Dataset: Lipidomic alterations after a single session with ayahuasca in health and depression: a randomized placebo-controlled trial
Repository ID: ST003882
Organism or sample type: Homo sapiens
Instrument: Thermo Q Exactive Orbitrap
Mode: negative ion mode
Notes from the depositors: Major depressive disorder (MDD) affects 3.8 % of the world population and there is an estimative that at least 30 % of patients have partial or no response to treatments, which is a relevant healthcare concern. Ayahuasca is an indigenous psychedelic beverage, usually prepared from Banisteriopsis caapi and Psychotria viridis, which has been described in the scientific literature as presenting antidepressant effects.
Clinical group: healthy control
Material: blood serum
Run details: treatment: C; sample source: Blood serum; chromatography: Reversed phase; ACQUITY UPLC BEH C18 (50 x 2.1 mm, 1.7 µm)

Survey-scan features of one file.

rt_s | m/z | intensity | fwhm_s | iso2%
566 | 526.3299 | 1.4e5 | 4 | -
566 | 390.9140 | 1.2e5 | 7 | -
566 | 137.0275 | 4.4e5 | 13 | -
566 | 217.0140 | 4.0e5 | 9 | -
566 | 345.1555 | 1.8e5 | 39 | -
566 | 301.9807 | 1.7e5 | 6 | -
567 | 280.9743 | 1.7e5 | 7 | -
567 | 227.1291 | 1.5e5 | 10 | -
567 | 259.1188 | 1.4e5 | 31 | -
567 | 508.4807 | 1.1e5 | 9 | -
567 | 169.0171 | 1.1e5 | 4 | -
568 | 473.3840 | 2.5e5 | 5 | -
568 | 216.9885 | 1.9e5 | 13 | -
568 | 255.1239 | 1.9e5 | 12 | -
568 | 113.0608 | 1.5e5 | 24 | -
568 | 408.8692 | 1.4e5 | 6 | -
568 | 112.0016 | 1.2e5 | 4 | -
568 | 396.9832 | 2.1e5 | 29 | -
568 | 479.3740 | 1.7e5 | 7 | -
568 | 241.1809 | 1.7e5 | 12 | -
568 | 289.1292 | 1.0e5 | 8 | -
569 | 459.2605 | 1.6e5 | 4 | -
569 | 141.0920 | 1.5e5 | 8 | -
569 | 890.5910 | 1.2e5 | 7 | -
569 | 635.5616 | 1.0e5 | 6 | -
569 | 443.2283 | 9.7e4 | 4 | -
570 | 665.5830 | 2.0e5 | 6 | -
570 | 465.0466 | 1.8e5 | 4 | -
570 | 155.1077 | 1.4e5 | 5 | -
571 | 213.0154 | 2.2e5 | 31 | -
571 | 473.2805 | 1.6e5 | 5 | -
571 | 509.3152 | 1.5e5 | 12 | -
571 | 317.1968 | 1.4e5 | 15 | -
571 | 215.1653 | 1.3e5 | 4 | -
571 | 343.1762 | 1.3e5 | 9 | -
571 | 224.0230 | 1.2e5 | 6 | -
571 | 415.1976 | 1.1e5 | 10 | -
571 | 743.2942 | 1.7e5 | 9 | -
571 | 159.9755 | 1.6e5 | 45 | -
571 | 116.9208 | 1.2e5 | 4 | -
571 | 311.9014 | 1.1e5 | 10 | -
572 | 276.9314 | 1.5e5 | 15 | -
572 | 356.9650 | 1.5e5 | 14 | -
572 | 209.0043 | 1.5e5 | 8 | -
572 | 579.5354 | 1.3e5 | 13 | -
572 | 496.3387 | 1.2e5 | 5 | -
572 | 545.2830 | 8.7e4 | 4 | -
573 | 871.6263 | 2.6e5 | 44 | -
573 | 893.6106 | 1.7e5 | 18 | -
573 | 433.2085 | 1.6e5 | 8 | -
573 | 344.9986 | 1.5e5 | 5 | -
573 | 465.3519 | 2.1e5 | 15 | -
573 | 623.5625 | 1.8e5 | 10 | -
573 | 920.6309 | 1.7e5 | 5 | -
573 | 868.6071 | 1.4e5 | 18 | -
573 | 285.1342 | 1.4e5 | 6 | -
574 | 407.2651 | 2.0e5 | 4 | -
574 | 465.5723 | 1.9e5 | 16 | -
574 | 407.1869 | 1.7e5 | 7 | -
574 | 669.2587 | 1.6e5 | 7 | -
574 | 259.1552 | 1.6e5 | 33 | -
574 | 197.9632 | 1.5e5 | 16 | -
574 | 216.9157 | 1.4e5 | 5 | -
574 | 301.1293 | 1.4e5 | 5 | -
574 | 127.0400 | 1.3e5 | 9 | -
575 | 200.1737 | 1.7e5 | 15 | -
575 | 256.9460 | 1.5e5 | 13 | -
575 | 112.0016 | 1.5e5 | 7 | -
575 | 690.3647 | 1.4e5 | 11 | -
575 | 341.1961 | 1.4e5 | 5 | -
575 | 351.2205 | 1.4e5 | 5 | -
575 | 229.1443 | 1.4e5 | 7 | -
575 | 287.9117 | 1.4e5 | 8 | -
575 | 465.2542 | 1.2e5 | 3 | -
575 | 173.0453 | 1.0e5 | 6 | -
576 | 892.6067 | 2.7e5 | 31 | -
576 | 203.0298 | 2.1e5 | 9 | -
576 | 434.8607 | 1.8e5 | 28 | -
576 | 535.3858 | 1.7e5 | 15 | -
576 | 767.2862 | 1.7e5 | 5 | -
576 | 361.0119 | 1.5e5 | 11 | -
576 | 225.1133 | 1.4e5 | 12 | -
576 | 411.3480 | 1.4e5 | 6 | -
576 | 461.2397 | 1.3e5 | 6 | -
576 | 748.3311 | 1.1e5 | 7 | -
576 | 173.1181 | 1.6e5 | 4 | -
576 | 309.0319 | 1.1e5 | 4 | -
576 | 429.2498 | 1.0e5 | 6 | -
577 | 442.9798 | 2.0e5 | 17 | -
577 | 216.9188 | 2.0e5 | 14 | -
577 | 449.0984 | 1.6e5 | 12 | -
577 | 149.0607 | 1.1e5 | 4 | -
578 | 313.9310 | 3.8e5 | 37 | -
578 | 568.3538 | 2.0e5 | 30 | -
578 | 463.3283 | 1.9e5 | 19 | -
578 | 377.0038 | 1.7e5 | 14 | -
578 | 267.2329 | 1.4e5 | 12 | -
578 | 252.9788 | 1.3e5 | 9 | -
578 | 482.2977 | 1.3e5 | 7 | -
579 | 870.6233 | 5.0e5 | 45 | -
579 | 593.3172 | 1.7e5 | 14 | -
579 | 199.1341 | 1.4e5 | 19 | -
579 | 248.0800 | 1.7e5 | 12 | -
579 | 118.9182 | 1.5e5 | 16 | -
579 | 742.2986 | 1.5e5 | 18 | -
579 | 294.1795 | 1.4e5 | 14 | -
579 | 407.2821 | 1.4e5 | 5 | -
579 | 363.0425 | 1.4e5 | 24 | -
579 | 419.2290 | 1.2e5 | 7 | -
579 | 156.0049 | 1.1e5 | 6 | -
580 | 390.9139 | 1.4e5 | 7 | -
580 | 378.9848 | 1.4e5 | 12 | -
580 | 327.2539 | 1.3e5 | 11 | -
580 | 186.1136 | 1.3e5 | 9 | -
581 | 331.1764 | 1.9e5 | 28 | -
581 | 526.3322 | 1.3e5 | 9 | -
581 | 168.0301 | 1.3e5 | 9 | -
581 | 333.1554 | 1.2e5 | 12 | -
581 | 173.1182 | 1.4e5 | 7 | -
581 | 189.9795 | 1.3e5 | 9 | -
581 | 346.8786 | 1.2e5 | 10 | -
581 | 344.9989 | 1.2e5 | 14 | -
581 | 361.1869 | 1.1e5 | 4 | -
581 | 169.0170 | 1.1e5 | 11 | -
582 | 146.0247 | 2.2e5 | 48 | -
582 | 162.0197 | 1.6e5 | 9 | -
582 | 276.9314 | 1.5e5 | 6 | -
582 | 194.9280 | 1.1e5 | 6 | -
582 | 314.9154 | 1.1e5 | 10 | -
582 | 122.0329 | 1.1e5 | 5 | -
583 | 137.0275 | 5.0e5 | 12 | -
583 | 257.1031 | 1.7e5 | 23 | -
583 | 301.0106 | 1.4e5 | 19 | -
583 | 509.3157 | 1.2e5 | 6 | -
583 | 336.9518 | 1.2e5 | 7 | -
584 | 141.0113 | 2.9e5 | 7 | -
584 | 202.9969 | 2.1e5 | 46 | -
584 | 360.0168 | 2.0e5 | 74 | -
584 | 216.9167 | 1.8e5 | 21 | -
584 | 563.2838 | 1.7e5 | 8 | -
584 | 200.1738 | 1.6e5 | 12 | -
584 | 157.0505 | 1.5e5 | 19 | -
584 | 393.2676 | 1.4e5 | 9 | -
584 | 173.0819 | 1.4e5 | 13 | -
584 | 264.9462 | 1.4e5 | 24 | -
584 | 255.1242 | 1.3e5 | 6 | -
584 | 248.0800 | 2.0e5 | 6 | -
584 | 379.2520 | 1.7e5 | 5 | -
584 | 532.9817 | 1.7e5 | 29 | -
584 | 209.9342 | 1.3e5 | 7 | -
584 | 216.0044 | 1.2e5 | 4 | -
584 | 309.0318 | 1.2e5 | 4 | -
585 | 465.4306 | 1.9e5 | 5 | -
585 | 118.0410 | 1.3e5 | 6 | -
585 | 407.2653 | 1.2e5 | 10 | -
585 | 417.3408 | 1.2e5 | 9 | -
585 | 366.8862 | 9.7e4 | 9 | -
586 | 101.0608 | 1.9e5 | 29 | -
586 | 216.9888 | 1.8e5 | 11 | -
586 | 336.9644 | 1.5e5 | 14 | -
586 | 677.2908 | 1.3e5 | 10 | -
586 | 275.0261 | 1.1e5 | 7 | -
586 | 204.0264 | 1.6e5 | 11 | -
586 | 227.1290 | 1.5e5 | 23 | -
586 | 268.9015 | 1.5e5 | 22 | -
586 | 269.0131 | 1.5e5 | 10 | -
586 | 311.9019 | 1.3e5 | 14 | -
586 | 278.0006 | 1.2e5 | 10 | -
586 | 429.2495 | 1.1e5 | 6 | -
587 | 512.3278 | 1.5e5 | 11 | -
587 | 403.2338 | 1.3e5 | 9 | -
587 | 459.2604 | 1.2e5 | 12 | -
588 | 229.1443 | 1.5e5 | 11 | -
588 | 371.2079 | 1.0e5 | 7 | -
588 | 112.9824 | 9.6e4 | 4 | -
589 | 465.3351 | 2.0e5 | 5 | -
589 | 301.0775 | 1.5e5 | 10 | -
589 | 473.2804 | 1.3e5 | 7 | -
589 | 171.0664 | 1.3e5 | 6 | -
589 | 134.8650 | 1.2e5 | 6 | -
589 | 358.9463 | 1.0e5 | 9 | -
589 | 353.3424 | 2.7e5 | 24 | -
589 | 211.1340 | 1.9e5 | 30 | -
589 | 256.9460 | 1.6e5 | 14 | -
589 | 644.3569 | 1.4e5 | 14 | -
589 | 387.3299 | 1.2e5 | 9 | -
589 | 765.3406 | 1.2e5 | 11 | -
589 | 116.9210 | 9.6e4 | 4 | -
590 | 478.9854 | 1.2e5 | 7 | -
591 | 301.1656 | 1.7e5 | 23 | -
591 | 437.2760 | 1.7e5 | 12 | -
591 | 298.2469 | 1.5e5 | 10 | -
591 | 243.1601 | 1.3e5 | 9 | -
591 | 371.1710 | 1.2e5 | 6 | -
591 | 149.0607 | 1.2e5 | 5 | -
591 | 361.2233 | 1.0e5 | 5 | -
592 | 137.0274 | 4.9e5 | 11 | -
592 | 396.9829 | 2.3e5 | 10 | -
592 | 471.2906 | 1.9e5 | 14 | -
592 | 341.1961 | 1.3e5 | 12 | -
592 | 123.9020 | 2.4e5 | 41 | -
592 | 558.3020 | 2.0e5 | 18 | -
592 | 853.5885 | 1.9e5 | 12 | -
592 | 147.9629 | 1.6e5 | 7 | -
592 | 423.2606 | 1.0e5 | 6 | -
593 | 234.1579 | 1.9e5 | 30 | -
593 | 469.3120 | 1.4e5 | 6 | -
594 | 413.2201 | 1.5e5 | 7 | -
594 | 463.3287 | 1.5e5 | 8 | -
594 | 588.3062 | 1.4e5 | 8 | -
594 | 173.0819 | 1.3e5 | 8 | -
594 | 661.3470 | 1.2e5 | 4 | -
594 | 116.0798 | 1.1e5 | 4 | -
594 | 330.9474 | 9.3e4 | 6 | -
595 | 331.1762 | 2.1e5 | 4 | -
595 | 141.0122 | 2.0e5 | 9 | -
595 | 252.9788 | 1.8e5 | 23 | -
595 | 327.2542 | 1.7e5 | 12 | -
595 | 162.0196 | 1.2e5 | 10 | -
596 | 379.2520 | 2.3e5 | 6 | -
596 | 209.9690 | 2.2e5 | 34 | -
596 | 490.8728 | 1.6e5 | 17 | -
596 | 412.9505 | 1.6e5 | 9 | -
596 | 407.1868 | 1.5e5 | 6 | -
596 | 503.2863 | 1.3e5 | 5 | -
596 | 201.0306 | 1.2e5 | 10 | -
597 | 245.9970 | 1.7e5 | 6 | -
597 | 287.9116 | 1.5e5 | 12 | -
597 | 445.2578 | 1.5e5 | 7 | -
597 | 690.5610 | 9.9e4 | 11 | -
597 | 359.2078 | 1.6e5 | 8 | -
598 | 202.0294 | 2.4e5 | 4 | -
598 | 285.2708 | 1.8e5 | 52 | -
598 | 127.0400 | 1.6e5 | 17 | -
598 | 465.2637 | 1.5e5 | 11 | -
598 | 494.8991 | 1.4e5 | 5 | -
598 | 275.0264 | 1.1e5 | 9 | -
598 | 618.2715 | 1.0e5 | 4 | -
599 | 423.2602 | 1.1e5 | 6 | -
599 | 653.5839 | 3.3e5 | 9 | -
599 | 467.2861 | 2.6e5 | 19 | -
599 | 408.8698 | 1.9e5 | 10 | -
599 | 227.1654 | 1.8e5 | 33 | -
599 | 289.1295 | 1.7e5 | 30 | -
599 | 371.2078 | 1.4e5 | 9 | -
600 | 403.2334 | 1.7e5 | 4 | -
600 | 351.2207 | 1.7e5 | 12 | -
600 | 361.1868 | 1.6e5 | 14 | -
601 | 228.0454 | 2.5e5 | 60 | -
601 | 603.3066 | 2.0e5 | 17 | -
601 | 664.3811 | 1.5e5 | 10 | -
601 | 298.2468 | 1.3e5 | 11 | -
601 | 317.1967 | 1.3e5 | 6 | -
601 | 141.0921 | 1.0e5 | 7 | -
602 | 271.2281 | 2.1e5 | 25 | -
602 | 448.9969 | 1.9e5 | 13 | -
602 | 550.5288 | 2.7e5 | 32 | -
602 | 148.9701 | 2.1e5 | 42 | -
603 | 866.5909 | 2.9e5 | 10 | -
603 | 461.2401 | 1.5e5 | 10 | -
603 | 215.1289 | 1.5e5 | 8 | -
604 | 459.2607 | 1.6e5 | 13 | -
604 | 197.9631 | 1.5e5 | 20 | -
604 | 245.1032 | 1.3e5 | 6 | -
604 | 360.0166 | 1.2e5 | 4 | -
604 | 677.6089 | 1.8e5 | 14 | -
605 | 141.0110 | 3.0e5 | 5 | -
605 | 431.2288 | 2.1e5 | 5 | -
605 | 512.3284 | 2.1e5 | 16 | -
605 | 392.9055 | 1.8e5 | 6 | -
605 | 375.2026 | 1.6e5 | 25 | -
605 | 270.2522 | 1.5e5 | 18 | -
605 | 157.0505 | 1.3e5 | 10 | -
606 | 287.9116 | 1.6e5 | 7 | -
606 | 313.2384 | 1.3e5 | 10 | -
607 | 173.1182 | 1.7e5 | 11 | -
607 | 229.0380 | 5.4e5 | 141 | -
607 | 325.3112 | 2.2e5 | 18 | -
608 | 537.2920 | 1.9e5 | 6 | -
608 | 239.1288 | 1.8e5 | 11 | -
608 | 331.1761 | 1.7e5 | 14 | -
608 | 173.0818 | 1.4e5 | 6 | -
609 | 681.3018 | 2.8e5 | 11 | -
609 | 329.1607 | 2.6e5 | 39 | -
609 | 805.2601 | 2.6e5 | 4 | -
609 | 644.3573 | 2.5e5 | 9 | -
609 | 879.2800 | 2.4e5 | 11 | -
609 | 280.9743 | 2.3e5 | 18 | -
609 | 465.4309 | 2.3e5 | 21 | -
609 | 661.3474 | 2.2e5 | 14 | -
609 | 421.2996 | 2.1e5 | 14 | -
609 | 299.1864 | 2.1e5 | 6 | -
609 | 403.2336 | 2.1e5 | 5 | -
609 | 363.0426 | 2.0e5 | 12 | -
609 | 285.2073 | 2.0e5 | 24 | -
609 | 677.2904 | 1.9e5 | 7 | -
609 | 112.9823 | 1.9e5 | 6 | -
609 | 359.2076 | 1.5e5 | 8 | -
609 | 447.3335 | 4.6e5 | 19 | -
609 | 561.3258 | 4.5e5 | 14 | -
609 | 828.2817 | 3.5e5 | 7 | -
609 | 345.1554 | 2.4e5 | 6 | -
609 | 327.2543 | 2.1e5 | 8 | -
609 | 744.2963 | 1.9e5 | 9 | -
609 | 300.2627 | 1.9e5 | 23 | -
609 | 665.5826 | 1.7e5 | 6 | -
609 | 173.0454 | 1.5e5 | 9 | -
609 | 333.1555 | 1.5e5 | 5 | -
609 | 445.2574 | 1.5e5 | 6 | -
609 | 124.8479 | 1.4e5 | 6 | -
610 | 355.0106 | 4.9e5 | 98 | -
610 | 137.0274 | 4.6e5 | 12 | -
610 | 380.0328 | 4.2e5 | 103 | -
610 | 301.1658 | 2.5e5 | 16 | -
610 | 490.2505 | 2.1e5 | 9 | -
610 | 473.2817 | 2.1e5 | 14 | -
610 | 770.3155 | 1.8e5 | 4 | -
610 | 375.1662 | 1.7e5 | 35 | -
610 | 478.9333 | 1.7e5 | 6 | -
610 | 419.2287 | 1.5e5 | 6 | -
610 | 229.1080 | 1.3e5 | 6 | -
611 | 484.3127 | 5.1e5 | 23 | -
611 | 354.0137 | 1.9e5 | 47 | -
611 | 567.3779 | 1.9e5 | 6 | -
611 | 411.3482 | 1.7e5 | 6 | -
611 | 159.9755 | 1.5e5 | 6 | -
612 | 448.3357 | 2.3e5 | 6 | -
612 | 361.2236 | 1.8e5 | 7 | -
612 | 423.2604 | 1.8e5 | 7 | -
612 | 317.1973 | 1.7e5 | 4 | -
612 | 227.1654 | 1.7e5 | 6 | -
612 | 199.0977 | 2.6e5 | 49 | -
612 | 621.5822 | 2.6e5 | 19 | -
612 | 574.9654 | 1.7e5 | 4 | -
614 | 343.1763 | 2.4e5 | 6 | -
614 | 301.0777 | 2.0e5 | 14 | -
614 | 234.1580 | 1.4e5 | 4 | -
614 | 866.5913 | 2.8e5 | 9 | -
614 | 200.9451 | 2.5e5 | 25 | -
614 | 777.6169 | 2.2e5 | 6 | -
614 | 211.1339 | 1.9e5 | 9 | -
614 | 391.3057 | 1.9e5 | 6 | -
615 | 259.1552 | 2.3e5 | 19 | -
615 | 445.2431 | 1.5e5 | 7 | -
615 | 209.9690 | 1.5e5 | 5 | -
616 | 202.9970 | 2.2e5 | 12 | -
616 | 393.2677 | 2.1e5 | 19 | -
616 | 216.0044 | 1.8e5 | 7 | -
616 | 361.1869 | 1.8e5 | 12 | -
617 | 762.5991 | 3.0e5 | 14 | -
617 | 319.0338 | 2.8e5 | 37 | -
617 | 665.6094 | 2.3e5 | 14 | -
617 | 341.1962 | 2.0e5 | 7 | -
617 | 194.9886 | 1.8e5 | 3 | -
617 | 146.0248 | 1.7e5 | 6 | -
617 | 423.4208 | 4.4e5 | 18 | -
617 | 630.3422 | 3.7e5 | 26 | -
617 | 257.1032 | 2.4e5 | 6 | -
617 | 269.0133 | 2.4e5 | 5 | -
617 | 389.2903 | 2.1e5 | 24 | -
617 | 201.0770 | 2.1e5 | 11 | -
617 | 271.2281 | 2.0e5 | 11 | -
618 | 141.0229 | 3.8e5 | 6 | -
618 | 922.5788 | 2.9e5 | 19 | -
618 | 243.1601 | 2.3e5 | 19 | -
618 | 387.3307 | 2.2e5 | 6 | -
618 | 113.0609 | 2.2e5 | 8 | -
618 | 259.1188 | 1.9e5 | 10 | -
619 | 375.2936 | 3.2e5 | 37 | -
619 | 429.2129 | 2.7e5 | 6 | -
619 | 690.5600 | 2.4e5 | 10 | -
619 | 157.0505 | 1.9e5 | 5 | -
619 | 431.0299 | 2.4e5 | 19 | -
619 | 389.1817 | 2.2e5 | 26 | -
619 | 391.3164 | 2.2e5 | 8 | -
619 | 766.3425 | 2.0e5 | 15 | -
619 | 280.9740 | 2.0e5 | 6 | -
619 | 224.0233 | 1.9e5 | 11 | -
619 | 306.0263 | 1.7e5 | 5 | -
620 | 217.0139 | 4.0e5 | 10 | -
620 | 364.8891 | 2.5e5 | 11 | -
620 | 471.2814 | 2.5e5 | 13 | -
620 | 300.9121 | 2.4e5 | 14 | -
620 | 203.0297 | 2.1e5 | 26 | -
621 | 217.1080 | 2.7e5 | 14 | -
621 | 283.1916 | 2.6e5 | 18 | -
621 | 325.3111 | 2.3e5 | 6 | -
621 | 257.0521 | 2.0e5 | 3 | -
622 | 389.0767 | 4.5e5 | 50 | -
622 | 510.9183 | 3.2e5 | 9 | -
622 | 336.9520 | 3.2e5 | 44 | -
622 | 300.0810 | 3.2e5 | 36 | -
622 | 437.2764 | 2.6e5 | 37 | -
622 | 301.0107 | 2.6e5 | 13 | -
622 | 323.2207 | 2.4e5 | 12 | -
622 | 135.0452 | 2.3e5 | 79 | -
622 | 923.5830 | 2.2e5 | 8 | -
622 | 459.2604 | 2.1e5 | 11 | -
622 | 264.1604 | 2.0e5 | 7 | -
622 | 676.2925 | 3.7e5 | 35 | -
